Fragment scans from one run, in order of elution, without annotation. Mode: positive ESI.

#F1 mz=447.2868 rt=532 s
{"peakList": [[187.037, 999], [184.073, 636], [447.292, 166], [86.096, 83], [188.040, 55], [183.042, 25]]}

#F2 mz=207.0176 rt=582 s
{"peakList": [[115.964, 999], [133.975, 443], [184.002, 120], [156.991, 68], [165.991, 57], [116.972, 54], [165.114, 21]]}

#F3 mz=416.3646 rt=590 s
{"peakList": [[151.076, 999], [416.365, 550], [191.107, 275], [150.068, 193], [177.091, 68], [152.082, 67], [164.083, 41], [91.944, 40], [130.837, 40]]}

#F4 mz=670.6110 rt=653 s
{"peakList": [[670.614, 999], [369.156, 47], [151.031, 44], [625.623, 39], [278.327, 37], [551.314, 36], [56.898, 32]]}

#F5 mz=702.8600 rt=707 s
{"peakList": [[226.952, 999], [158.964, 566], [90.977, 502], [184.073, 184], [362.927, 129], [294.938, 47], [430.914, 27]]}

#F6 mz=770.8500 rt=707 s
{"peakList": [[226.952, 999], [158.964, 594], [90.977, 498], [362.927, 149], [430.914, 60], [294.939, 37]]}

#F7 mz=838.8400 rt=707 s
{"peakList": [[226.952, 999], [158.964, 519], [90.977, 379], [362.927, 176], [430.914, 104], [294.939, 43]]}

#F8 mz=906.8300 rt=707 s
{"peakList": [[226.952, 999], [158.964, 490], [90.977, 381], [362.927, 182], [430.915, 122], [294.938, 37]]}

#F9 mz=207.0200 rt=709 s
{"peakList": [[115.964, 999], [133.975, 406], [184.002, 101], [116.972, 61], [165.991, 61], [156.991, 56]]}

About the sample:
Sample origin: Mus musculus
Instrument: Q Exactive
This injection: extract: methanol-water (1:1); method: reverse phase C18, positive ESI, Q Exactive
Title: ABX 3D Mouse Plates 1-16
Keywords: 3DMouse
